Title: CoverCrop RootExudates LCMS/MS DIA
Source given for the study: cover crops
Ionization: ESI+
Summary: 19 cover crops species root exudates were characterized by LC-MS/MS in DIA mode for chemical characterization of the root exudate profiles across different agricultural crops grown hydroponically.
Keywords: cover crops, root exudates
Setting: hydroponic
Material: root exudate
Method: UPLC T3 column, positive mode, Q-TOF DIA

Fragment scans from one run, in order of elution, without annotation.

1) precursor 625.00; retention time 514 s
    {200.202, 999}
    {621.419, 498}
    {547.346, 291}
    {88.076, 191}
    {201.205, 173}
    {102.092, 160}
    {622.423, 158}
    {423.199, 97}
    {429.189, 76}
    {548.349, 73}

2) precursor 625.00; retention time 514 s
    {200.202, 999}
    {621.418, 400}
    {547.345, 277}
    {88.076, 212}
    {201.205, 187}
    {102.092, 182}
    {423.199, 171}
    {622.422, 123}
    {429.189, 86}
    {548.348, 72}

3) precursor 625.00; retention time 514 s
    {200.202, 999}
    {621.418, 345}
    {423.199, 290}
    {547.345, 265}
    {88.076, 207}
    {201.205, 180}
    {102.092, 179}
    {343.224, 129}
    {622.421, 108}
    {429.188, 78}

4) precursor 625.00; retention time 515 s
    {200.202, 999}
    {423.199, 375}
    {621.418, 312}
    {547.345, 254}
    {343.224, 221}
    {88.076, 189}
    {201.205, 166}
    {102.092, 159}
    {622.422, 96}
    {424.202, 78}

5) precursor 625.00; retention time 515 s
    {200.202, 999}
    {423.199, 433}
    {621.418, 314}
    {343.225, 299}
    {547.345, 274}
    {88.076, 160}
    {330.336, 157}
    {201.205, 149}
    {102.092, 134}
    {622.422, 95}

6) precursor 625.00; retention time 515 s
    {200.201, 999}
    {423.199, 567}
    {343.225, 494}
    {621.419, 438}
    {547.346, 410}
    {330.336, 343}
    {343.132, 151}
    {88.076, 148}
    {201.205, 136}
    {622.422, 130}

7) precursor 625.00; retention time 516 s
    {343.225, 999}
    {200.201, 978}
    {621.418, 874}
    {423.199, 843}
    {547.345, 771}
    {330.336, 709}
    {343.132, 356}
    {622.422, 251}
    {337.115, 240}
    {509.237, 209}

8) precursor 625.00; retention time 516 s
    {343.225, 999}
    {621.419, 902}
    {547.346, 791}
    {330.334, 581}
    {423.199, 527}
    {343.132, 453}
    {200.201, 416}
    {337.115, 305}
    {622.422, 280}
    {509.236, 277}

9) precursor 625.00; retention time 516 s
    {621.419, 999}
    {343.225, 882}
    {547.345, 788}
    {343.132, 588}
    {330.330, 481}
    {337.115, 412}
    {509.237, 355}
    {581.224, 337}
    {423.199, 305}
    {429.189, 303}

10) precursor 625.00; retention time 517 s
    {621.418, 999}
    {547.345, 737}
    {343.132, 695}
    {343.225, 644}
    {337.115, 489}
    {429.189, 444}
    {581.225, 439}
    {207.065, 315}
    {509.237, 309}
    {328.300, 308}

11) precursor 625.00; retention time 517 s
    {621.418, 999}
    {343.132, 930}
    {547.345, 701}
    {337.115, 546}
    {429.189, 497}
    {135.081, 473}
    {343.224, 412}
    {581.223, 408}
    {328.300, 388}
    {207.065, 375}

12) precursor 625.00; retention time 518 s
    {343.132, 999}
    {621.418, 870}
    {547.344, 538}
    {337.115, 494}
    {135.081, 489}
    {207.066, 412}
    {429.189, 399}
    {328.300, 394}
    {345.186, 377}
    {425.214, 365}

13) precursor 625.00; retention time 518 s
    {343.132, 999}
    {339.249, 687}
    {621.418, 611}
    {355.216, 488}
    {207.066, 415}
    {423.200, 404}
    {135.081, 369}
    {425.215, 362}
    {547.345, 319}
    {337.115, 300}

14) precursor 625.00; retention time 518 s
    {339.249, 999}
    {343.132, 994}
    {355.215, 623}
    {423.199, 524}
    {242.285, 404}
    {621.418, 364}
    {359.240, 352}
    {207.066, 347}
    {425.215, 316}
    {471.165, 226}

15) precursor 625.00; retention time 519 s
    {339.250, 999}
    {343.132, 927}
    {355.216, 609}
    {423.199, 551}
    {242.284, 470}
    {359.239, 417}
    {207.066, 299}
    {425.214, 249}
    {621.418, 242}
    {337.205, 223}

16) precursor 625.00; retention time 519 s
    {339.249, 999}
    {343.132, 943}
    {423.200, 705}
    {355.216, 646}
    {359.240, 613}
    {242.285, 453}
    {207.066, 326}
    {511.251, 267}
    {425.213, 245}
    {337.205, 221}

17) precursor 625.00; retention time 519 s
    {343.132, 999}
    {339.249, 981}
    {423.199, 899}
    {359.240, 817}
    {355.216, 622}
    {511.252, 617}
    {207.066, 399}
    {242.285, 360}
    {425.214, 269}
    {621.415, 236}

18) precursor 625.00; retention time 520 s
    {511.251, 999}
    {423.199, 933}
    {343.132, 894}
    {359.240, 739}
    {339.249, 642}
    {355.215, 489}
    {207.066, 397}
    {512.256, 258}
    {149.024, 229}
    {425.213, 228}

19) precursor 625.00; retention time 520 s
    {511.251, 999}
    {423.199, 742}
    {343.132, 562}
    {359.239, 358}
    {207.066, 252}
    {339.249, 242}
    {512.256, 236}
    {355.216, 212}
    {144.139, 208}
    {621.417, 171}

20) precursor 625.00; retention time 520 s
    {511.252, 999}
    {423.199, 698}
    {343.132, 406}
    {512.255, 248}
    {207.066, 206}
    {144.139, 199}
    {359.239, 177}
    {149.024, 152}
    {424.203, 142}
    {621.417, 139}

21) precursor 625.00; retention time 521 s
    {511.251, 999}
    {423.199, 680}
    {343.132, 274}
    {512.255, 247}
    {207.066, 182}
    {144.138, 156}
    {424.203, 133}
    {149.024, 131}
    {621.418, 130}
    {425.213, 126}

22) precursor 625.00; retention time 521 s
    {511.252, 999}
    {423.199, 575}
    {512.255, 237}
    {207.065, 186}
    {343.132, 170}
    {425.213, 133}
    {387.271, 125}
    {424.202, 123}
    {149.024, 122}
    {328.301, 121}

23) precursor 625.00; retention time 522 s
    {511.251, 999}
    {423.199, 475}
    {512.255, 246}
    {207.066, 193}
    {387.271, 160}
    {149.024, 140}
    {621.416, 134}
    {328.300, 129}
    {425.214, 126}
    {343.132, 124}

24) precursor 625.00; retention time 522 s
    {511.251, 999}
    {423.199, 323}
    {512.255, 246}
    {387.271, 211}
    {207.065, 184}
    {149.024, 142}
    {265.108, 142}
    {328.300, 138}
    {496.264, 138}
    {621.417, 135}

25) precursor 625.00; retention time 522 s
    {511.251, 999}
    {387.271, 267}
    {423.199, 256}
    {512.255, 245}
    {496.264, 218}
    {207.066, 208}
    {299.219, 201}
    {493.146, 170}
    {265.108, 161}
    {298.347, 160}

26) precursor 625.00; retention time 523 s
    {511.252, 999}
    {298.347, 502}
    {387.272, 300}
    {512.256, 253}
    {299.219, 236}
    {423.199, 207}
    {496.264, 195}
    {207.066, 195}
    {493.147, 169}
    {265.108, 150}

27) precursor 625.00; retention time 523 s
    {511.252, 999}
    {298.347, 864}
    {387.272, 281}
    {512.255, 249}
    {423.200, 242}
    {299.220, 202}
    {207.066, 193}
    {299.351, 167}
    {493.147, 157}
    {265.107, 144}

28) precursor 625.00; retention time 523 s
    {511.251, 999}
    {298.347, 847}
    {423.199, 294}
    {512.256, 247}
    {387.271, 230}
    {518.277, 192}
    {207.066, 180}
    {299.351, 171}
    {493.147, 162}
    {265.108, 152}

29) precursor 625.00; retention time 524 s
    {511.251, 999}
    {298.347, 607}
    {423.199, 305}
    {518.277, 246}
    {512.255, 233}
    {207.066, 205}
    {493.147, 196}
    {387.271, 190}
    {265.107, 177}
    {112.112, 153}

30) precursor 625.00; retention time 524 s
    {511.251, 999}
    {298.348, 410}
    {423.200, 334}
    {345.327, 333}
    {207.066, 294}
    {518.277, 259}
    {512.255, 250}
    {265.107, 238}
    {493.147, 222}
    {509.236, 198}

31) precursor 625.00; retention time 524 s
    {511.253, 999}
    {345.327, 893}
    {353.138, 616}
    {207.066, 557}
    {389.354, 546}
    {112.113, 500}
    {304.301, 460}
    {265.107, 388}
    {192.139, 379}
    {423.201, 340}

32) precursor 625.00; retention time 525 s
    {353.137, 999}
    {345.327, 901}
    {511.252, 771}
    {389.353, 723}
    {207.066, 689}
    {265.108, 512}
    {304.300, 501}
    {192.139, 423}
    {149.024, 404}
    {347.120, 392}

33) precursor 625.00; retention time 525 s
    {353.137, 999}
    {187.112, 899}
    {207.065, 723}
    {511.251, 635}
    {389.352, 628}
    {265.108, 560}
    {345.327, 539}
    {149.024, 430}
    {347.120, 412}
    {304.300, 380}

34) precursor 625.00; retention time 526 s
    {187.112, 999}
    {353.137, 487}
    {511.251, 401}
    {207.066, 388}
    {315.195, 370}
    {265.107, 293}
    {149.024, 221}
    {351.178, 213}
    {343.131, 204}
    {337.115, 201}

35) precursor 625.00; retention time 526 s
    {187.112, 999}
    {315.196, 398}
    {511.251, 322}
    {353.137, 269}
    {207.065, 240}
    {265.107, 192}
    {343.132, 182}
    {337.115, 151}
    {351.178, 149}
    {188.114, 149}

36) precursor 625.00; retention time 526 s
    {187.112, 999}
    {315.195, 361}
    {511.252, 308}
    {207.066, 215}
    {343.131, 187}
    {353.137, 175}
    {265.107, 169}
    {188.115, 155}
    {337.114, 133}
    {471.169, 120}

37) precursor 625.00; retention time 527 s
    {187.112, 999}
    {315.196, 382}
    {511.251, 319}
    {343.131, 249}
    {207.066, 231}
    {265.108, 197}
    {337.114, 162}
    {188.115, 150}
    {353.138, 139}
    {413.123, 130}

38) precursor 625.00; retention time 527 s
    {187.112, 999}
    {511.251, 405}
    {315.195, 391}
    {343.132, 369}
    {207.066, 354}
    {337.115, 274}
    {265.107, 273}
    {509.236, 235}
    {149.024, 196}
    {395.240, 192}

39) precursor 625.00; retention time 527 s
    {187.112, 999}
    {343.131, 670}
    {207.066, 669}
    {511.252, 659}
    {343.244, 643}
    {509.237, 550}
    {265.108, 515}
    {337.115, 501}
    {584.316, 412}
    {315.196, 380}

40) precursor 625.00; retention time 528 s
    {343.245, 999}
    {511.252, 737}
    {207.066, 713}
    {343.131, 678}
    {509.237, 563}
    {337.115, 562}
    {584.316, 538}
    {265.107, 529}
    {187.112, 461}
    {149.024, 414}

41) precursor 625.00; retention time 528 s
    {343.245, 999}
    {511.251, 992}
    {207.065, 685}
    {265.107, 579}
    {343.132, 547}
    {509.236, 509}
    {337.114, 428}
    {149.024, 399}
    {112.113, 394}
    {584.317, 390}

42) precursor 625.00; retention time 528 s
    {511.251, 999}
    {343.245, 572}
    {265.107, 522}
    {207.065, 514}
    {509.236, 366}
    {149.024, 315}
    {606.329, 298}
    {343.131, 288}
    {112.112, 263}
    {512.256, 259}

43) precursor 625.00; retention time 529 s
    {511.252, 999}
    {265.108, 562}
    {207.066, 450}
    {149.024, 279}
    {509.236, 276}
    {343.244, 264}
    {351.179, 253}
    {471.165, 239}
    {512.255, 234}
    {606.330, 226}

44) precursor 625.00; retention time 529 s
    {511.252, 999}
    {265.108, 640}
    {207.066, 412}
    {327.157, 291}
    {471.166, 266}
    {149.024, 264}
    {512.255, 240}
    {509.236, 234}
    {351.178, 194}
    {619.181, 188}

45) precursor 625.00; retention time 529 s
    {511.251, 999}
    {265.107, 699}
    {207.066, 437}
    {327.157, 380}
    {149.024, 287}
    {471.165, 262}
    {512.255, 249}
    {619.181, 217}
    {128.063, 192}
    {509.236, 180}

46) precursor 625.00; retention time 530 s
    {511.251, 999}
    {265.108, 746}
    {327.157, 462}
    {207.066, 438}
    {149.024, 305}
    {471.165, 275}
    {619.181, 254}
    {512.255, 248}
    {128.062, 216}
    {143.086, 188}

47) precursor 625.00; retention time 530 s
    {511.251, 999}
    {265.107, 835}
    {327.157, 547}
    {207.065, 488}
    {149.023, 334}
    {471.165, 311}
    {619.181, 286}
    {128.062, 254}
    {512.255, 250}
    {119.086, 226}

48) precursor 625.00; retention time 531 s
    {511.251, 999}
    {265.107, 961}
    {207.066, 555}
    {327.157, 535}
    {149.024, 362}
    {619.181, 345}
    {471.165, 333}
    {128.062, 256}
    {512.255, 229}
    {119.086, 214}

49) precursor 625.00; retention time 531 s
    {265.108, 999}
    {511.252, 942}
    {207.066, 611}
    {327.157, 475}
    {149.024, 423}
    {619.181, 383}
    {471.165, 357}
    {512.255, 237}
    {128.062, 235}
    {387.270, 216}

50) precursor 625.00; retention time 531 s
    {265.107, 999}
    {511.251, 953}
    {207.066, 611}
    {149.024, 436}
    {619.181, 393}
    {327.157, 391}
    {387.270, 353}
    {471.165, 313}
    {512.255, 235}
    {344.220, 220}

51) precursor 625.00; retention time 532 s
    {511.251, 999}
    {265.107, 869}
    {207.066, 565}
    {327.157, 457}
    {387.271, 431}
    {149.023, 414}
    {619.180, 382}
    {471.165, 287}
    {512.255, 238}
    {344.220, 225}

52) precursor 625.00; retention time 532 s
    {511.251, 999}
    {265.107, 811}
    {327.157, 593}
    {207.066, 503}
    {387.271, 386}
    {149.023, 347}
    {619.181, 343}
    {512.255, 256}
    {471.165, 244}
    {128.062, 215}

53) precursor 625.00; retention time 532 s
    {511.252, 999}
    {327.157, 780}
    {265.108, 755}
    {207.066, 472}
    {149.024, 343}
    {619.181, 305}
    {128.062, 291}
    {387.271, 285}
    {512.255, 238}
    {471.165, 231}

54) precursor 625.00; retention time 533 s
    {327.157, 999}
    {511.252, 993}
    {265.107, 752}
    {207.066, 499}
    {128.062, 369}
    {149.024, 349}
    {437.215, 316}
    {619.181, 314}
    {512.255, 230}
    {471.165, 213}

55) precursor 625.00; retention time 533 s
    {327.157, 999}
    {511.252, 796}
    {265.108, 645}
    {207.066, 401}
    {128.062, 370}
    {437.215, 329}
    {149.024, 302}
    {619.181, 258}
    {512.256, 196}
    {471.166, 191}

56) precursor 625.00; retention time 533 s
    {327.157, 999}
    {283.264, 944}
    {511.252, 749}
    {265.107, 592}
    {207.065, 405}
    {128.062, 392}
    {437.216, 371}
    {367.153, 310}
    {149.024, 288}
    {619.182, 229}

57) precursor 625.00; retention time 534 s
    {283.264, 999}
    {327.157, 289}
    {511.252, 250}
    {402.359, 236}
    {284.267, 200}
    {265.108, 155}
    {367.152, 118}
    {207.066, 117}
    {437.215, 111}
    {128.062, 111}

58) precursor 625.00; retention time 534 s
    {283.263, 999}
    {402.358, 238}
    {284.267, 197}
    {511.251, 151}
    {327.157, 121}
    {367.153, 75}
    {265.107, 75}
    {207.066, 63}
    {403.361, 58}
    {135.081, 56}

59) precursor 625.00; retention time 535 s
    {283.264, 999}
    {402.358, 246}
    {284.267, 203}
    {511.252, 141}
    {135.081, 90}
    {327.157, 74}
    {367.153, 64}
    {403.362, 60}
    {265.108, 55}
    {207.066, 53}

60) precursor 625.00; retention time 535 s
    {283.263, 999}
    {402.358, 232}
    {284.267, 196}
    {511.252, 178}
    {135.081, 156}
    {431.297, 91}
    {367.153, 67}
    {265.108, 62}
    {207.065, 58}
    {403.361, 54}

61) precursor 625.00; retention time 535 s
    {283.264, 999}
    {511.252, 286}
    {135.081, 275}
    {402.358, 229}
    {284.267, 197}
    {431.298, 185}
    {327.079, 99}
    {207.066, 94}
    {367.153, 90}
    {265.108, 89}

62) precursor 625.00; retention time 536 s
    {283.264, 999}
    {511.251, 570}
    {135.081, 470}
    {431.297, 373}
    {327.078, 317}
    {376.178, 254}
    {402.358, 231}
    {284.267, 177}
    {207.065, 174}
    {265.108, 173}

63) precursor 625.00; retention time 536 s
    {511.251, 999}
    {283.263, 759}
    {376.175, 712}
    {327.079, 657}
    {135.080, 549}
    {431.297, 533}
    {207.066, 337}
    {112.112, 308}
    {344.331, 294}
    {487.338, 271}

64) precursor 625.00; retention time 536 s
    {511.251, 999}
    {376.174, 872}
    {327.078, 504}
    {283.264, 358}
    {344.331, 334}
    {207.066, 314}
    {112.112, 306}
    {431.297, 302}
    {487.340, 294}
    {135.080, 282}

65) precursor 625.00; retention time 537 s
    {511.252, 999}
    {376.173, 816}
    {439.231, 354}
    {207.066, 313}
    {437.216, 295}
    {344.331, 282}
    {327.079, 281}
    {112.113, 277}
    {597.290, 276}
    {487.339, 256}

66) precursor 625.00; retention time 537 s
    {511.252, 999}
    {439.231, 934}
    {376.174, 588}
    {597.291, 372}
    {207.066, 321}
    {112.113, 306}
    {283.264, 290}
    {437.216, 289}
    {342.316, 273}
    {284.238, 270}

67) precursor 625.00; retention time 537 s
    {439.230, 999}
    {511.252, 437}
    {475.323, 274}
    {440.235, 236}
    {597.289, 225}
    {207.066, 159}
    {342.316, 142}
    {283.264, 141}
    {437.215, 137}
    {376.174, 136}

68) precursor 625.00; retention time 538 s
    {439.230, 999}
    {475.323, 238}
    {440.234, 221}
    {511.252, 200}
    {343.224, 178}
    {597.288, 139}
    {332.332, 136}
    {327.157, 113}
    {207.066, 89}
    {91.055, 89}

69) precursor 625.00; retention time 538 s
    {439.230, 999}
    {332.331, 530}
    {343.224, 375}
    {240.269, 241}
    {440.234, 220}
    {91.054, 212}
    {475.324, 206}
    {327.157, 143}
    {333.334, 127}
    {511.252, 117}

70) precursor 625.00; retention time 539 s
    {332.332, 999}
    {439.230, 732}
    {343.225, 659}
    {240.269, 450}
    {91.055, 351}
    {333.335, 245}
    {327.157, 161}
    {440.234, 157}
    {344.228, 136}
    {475.324, 124}

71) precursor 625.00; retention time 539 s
    {332.332, 999}
    {343.225, 888}
    {240.269, 489}
    {439.230, 459}
    {91.055, 376}
    {333.335, 285}
    {344.228, 189}
    {327.157, 136}
    {440.234, 98}
    {284.332, 93}

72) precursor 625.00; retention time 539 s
    {343.225, 999}
    {332.332, 793}
    {240.269, 391}
    {91.054, 299}
    {439.230, 293}
    {333.335, 227}
    {344.228, 223}
    {284.332, 205}
    {327.157, 132}
    {128.062, 74}

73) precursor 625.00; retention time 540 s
    {343.225, 999}
    {332.332, 550}
    {284.332, 307}
    {240.269, 245}
    {344.228, 234}
    {91.055, 201}
    {439.230, 197}
    {327.157, 142}
    {333.335, 139}
    {128.062, 79}

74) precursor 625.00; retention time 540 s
    {343.225, 999}
    {284.332, 373}
    {332.331, 328}
    {327.157, 228}
    {344.228, 227}
    {439.230, 183}
    {91.054, 153}
    {240.269, 140}
    {128.062, 114}
    {333.335, 78}

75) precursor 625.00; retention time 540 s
    {343.225, 999}
    {327.157, 418}
    {284.332, 406}
    {439.231, 220}
    {344.228, 205}
    {128.062, 200}
    {332.332, 191}
    {91.054, 130}
    {143.085, 121}
    {157.101, 114}

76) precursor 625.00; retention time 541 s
    {343.224, 999}
    {327.157, 957}
    {284.332, 481}
    {128.062, 421}
    {439.230, 376}
    {420.199, 247}
    {143.085, 244}
    {157.101, 217}
    {141.070, 216}
    {344.228, 203}

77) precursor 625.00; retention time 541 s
    {327.157, 999}
    {343.225, 444}
    {128.062, 416}
    {420.199, 403}
    {439.230, 368}
    {284.331, 282}
    {143.085, 209}
    {296.295, 199}
    {141.070, 189}
    {328.160, 185}

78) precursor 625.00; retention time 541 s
    {327.157, 999}
    {420.200, 567}
    {296.295, 435}
    {439.231, 385}
    {128.062, 372}
    {98.984, 258}
    {343.225, 239}
    {143.085, 210}
    {284.332, 189}
    {328.161, 185}

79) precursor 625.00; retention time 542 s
    {327.157, 999}
    {296.296, 953}
    {420.200, 723}
    {439.231, 516}
    {98.985, 477}
    {128.062, 362}
    {343.225, 340}
    {289.155, 312}
    {297.299, 202}
    {143.085, 195}

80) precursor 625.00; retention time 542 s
    {296.296, 999}
    {343.225, 534}
    {327.157, 437}
    {420.200, 375}
    {98.985, 370}
    {439.231, 329}
    {289.155, 214}
    {297.299, 197}
    {367.153, 165}
    {128.063, 164}

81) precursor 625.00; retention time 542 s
    {296.295, 999}
    {343.225, 988}
    {439.232, 242}
    {98.984, 233}
    {344.228, 205}
    {297.299, 204}
    {367.153, 189}
    {327.157, 170}
    {420.200, 165}
    {289.155, 123}

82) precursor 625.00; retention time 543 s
    {343.225, 999}
    {296.295, 582}
    {344.228, 219}
    {367.153, 125}
    {439.231, 119}
    {297.298, 116}
    {98.984, 82}
    {501.333, 82}
    {563.376, 81}
    {321.145, 70}

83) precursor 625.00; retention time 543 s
    {343.225, 999}
    {296.295, 316}
    {344.228, 228}
    {367.153, 95}
    {439.230, 84}
    {297.298, 63}
    {605.387, 61}
    {321.144, 57}
    {271.204, 54}
    {563.376, 53}

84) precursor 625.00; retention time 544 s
    {343.225, 999}
    {344.228, 233}
    {296.295, 163}
    {367.152, 78}
    {439.230, 76}
    {605.388, 66}
    {271.204, 58}
    {149.024, 52}
    {321.144, 47}
    {343.412, 40}

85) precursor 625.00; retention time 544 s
    {343.225, 999}
    {344.228, 229}
    {149.024, 95}
    {297.040, 93}
    {605.387, 85}
    {296.295, 79}
    {439.231, 76}
    {367.153, 74}
    {355.081, 70}
    {271.204, 58}

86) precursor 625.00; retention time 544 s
    {343.224, 999}
    {344.228, 213}
    {297.039, 197}
    {149.024, 189}
    {355.081, 145}
    {605.387, 118}
    {189.055, 111}
    {435.105, 100}
    {413.123, 95}
    {439.231, 94}

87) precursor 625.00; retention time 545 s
    {343.225, 999}
    {297.040, 419}
    {149.024, 383}
    {464.226, 333}
    {355.082, 311}
    {435.105, 239}
    {189.055, 238}
    {605.387, 232}
    {344.228, 209}
    {413.123, 202}

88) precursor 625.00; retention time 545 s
    {464.226, 999}
    {343.225, 825}
    {297.040, 687}
    {149.024, 659}
    {355.082, 550}
    {435.105, 454}
    {605.388, 444}
    {189.055, 388}
    {413.124, 355}
    {207.066, 276}

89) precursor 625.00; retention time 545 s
    {464.225, 999}
    {297.040, 462}
    {149.024, 435}
    {605.387, 385}
    {355.081, 357}
    {343.224, 300}
    {435.105, 297}
    {189.055, 264}
    {439.231, 242}
    {413.123, 237}

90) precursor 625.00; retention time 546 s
    {464.226, 999}
    {605.387, 465}
    {149.024, 352}
    {297.040, 348}
    {439.232, 341}
    {355.082, 277}
    {523.253, 250}
    {465.230, 227}
    {435.105, 217}
    {128.062, 201}

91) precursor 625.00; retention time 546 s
    {464.226, 999}
    {605.387, 723}
    {439.231, 555}
    {523.252, 432}
    {149.024, 311}
    {128.062, 308}
    {157.101, 270}
    {297.040, 264}
    {355.082, 236}
    {358.236, 232}

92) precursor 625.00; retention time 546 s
    {605.387, 999}
    {439.231, 793}
    {464.226, 717}
    {523.252, 654}
    {128.062, 377}
    {606.391, 318}
    {327.157, 310}
    {157.101, 305}
    {143.085, 269}
    {149.024, 265}

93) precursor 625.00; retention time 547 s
    {605.387, 999}
    {439.231, 768}
    {523.252, 615}
    {128.062, 336}
    {327.158, 326}
    {149.024, 318}
    {464.226, 309}
    {207.066, 308}
    {606.390, 305}
    {233.108, 299}

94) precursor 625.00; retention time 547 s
    {605.387, 999}
    {439.231, 763}
    {523.252, 496}
    {207.066, 456}
    {149.024, 432}
    {413.124, 403}
    {233.108, 390}
    {297.040, 332}
    {355.082, 306}
    {606.390, 295}

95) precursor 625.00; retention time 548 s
    {605.388, 999}
    {439.231, 821}
    {207.066, 798}
    {413.124, 744}
    {149.024, 690}
    {508.252, 619}
    {297.040, 507}
    {355.082, 502}
    {233.108, 412}
    {523.251, 376}

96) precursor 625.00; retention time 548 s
    {508.252, 999}
    {207.065, 818}
    {413.123, 735}
    {605.387, 609}
    {149.024, 602}
    {439.231, 577}
    {355.081, 446}
    {619.181, 400}
    {297.040, 390}
    {415.209, 278}

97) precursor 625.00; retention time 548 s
    {508.252, 999}
    {207.066, 618}
    {413.123, 543}
    {149.024, 403}
    {439.231, 349}
    {619.181, 321}
    {605.387, 300}
    {355.081, 285}
    {509.255, 254}
    {297.040, 233}

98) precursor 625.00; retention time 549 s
    {508.252, 999}
    {207.066, 553}
    {413.123, 482}
    {149.024, 334}
    {619.181, 280}
    {439.231, 277}
    {509.256, 246}
    {355.082, 225}
    {605.387, 215}
    {297.040, 156}

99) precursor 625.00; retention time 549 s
    {508.252, 999}
    {207.066, 658}
    {413.123, 555}
    {149.024, 384}
    {619.182, 337}
    {439.232, 282}
    {509.256, 241}
    {355.081, 238}
    {605.387, 180}
    {297.040, 167}

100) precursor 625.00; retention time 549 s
    {508.252, 999}
    {207.066, 943}
    {413.123, 800}
    {149.024, 576}
    {619.182, 468}
    {439.232, 402}
    {355.082, 352}
    {297.040, 264}
    {509.256, 252}
    {605.388, 223}
